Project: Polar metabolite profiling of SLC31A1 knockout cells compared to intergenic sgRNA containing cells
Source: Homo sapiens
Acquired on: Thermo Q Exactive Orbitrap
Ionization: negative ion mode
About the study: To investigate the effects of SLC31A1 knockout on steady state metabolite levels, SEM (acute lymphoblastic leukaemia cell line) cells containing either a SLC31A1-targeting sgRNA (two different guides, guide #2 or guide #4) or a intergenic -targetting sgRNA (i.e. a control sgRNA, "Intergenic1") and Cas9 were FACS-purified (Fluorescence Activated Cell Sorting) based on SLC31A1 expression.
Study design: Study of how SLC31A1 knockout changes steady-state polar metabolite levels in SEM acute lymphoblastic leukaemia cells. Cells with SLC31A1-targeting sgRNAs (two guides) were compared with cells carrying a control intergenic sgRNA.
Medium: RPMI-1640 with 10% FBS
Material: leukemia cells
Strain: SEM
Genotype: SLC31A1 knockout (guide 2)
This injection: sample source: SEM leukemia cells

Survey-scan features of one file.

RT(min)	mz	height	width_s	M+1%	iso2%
8.68	360.038	1.2e5	13	-	-
8.68	251.041	1.1e5	9	-	-
8.68	228.051	9.8e4	12	-	-
8.68	220.993	8.8e4	8	-	-
8.68	174.041	8.6e4	15	-	-
8.70	253.056	5.4e5	8	-	-
8.70	201.017	5.2e5	12	-	-
8.70	247.046	3.3e5	28	-	-
8.70	236.049	2.1e5	12	-	-
8.70	141.019	2.0e5	24	-	-
8.70	257.925	1.6e5	8	-	-
8.70	317.052	1.5e5	20	-	-
8.70	333.019	9.5e4	13	-	-
8.70	211.025	9.4e4	23	-	-
8.72	214.996	1.1e6	15	-	-
8.72	364.057	9.0e5	14	-	-
8.72	173.009	5.1e5	17	-	-
8.72	111.009	3.6e5	21	-	-
8.72	333.027	3.4e5	17	-	-
8.72	241.035	1.5e5	17	-	-
8.72	215.020	1.4e5	12	-	-
8.72	191.011	1.4e5	6	-	-
8.72	120.999	1.3e5	20	-	-
8.72	295.067	1.2e5	10	-	-
8.72	130.999	1.1e5	14	-	-
8.72	161.046	9.9e4	17	-	-
8.72	271.046	8.9e4	13	-	-
8.74	237.062	1.4e6	20	10	-
8.74	115.004	7.7e5	21	-	-
8.74	379.032	5.1e5	8	-	-
8.74	259.046	4.0e5	22	-	-
8.74	159.030	3.5e5	17	-	-
8.74	245.030	2.7e5	14	-	-
8.74	160.842	2.7e5	19	-	-
8.74	184.025	2.4e5	12	-	-
8.74	361.022	1.9e5	9	-	-
8.74	170.833	1.9e5	16	-	-
8.74	419.064	1.7e5	10	-	-
8.74	437.074	1.7e5	8	-	-
8.74	215.977	1.5e5	23	-	-
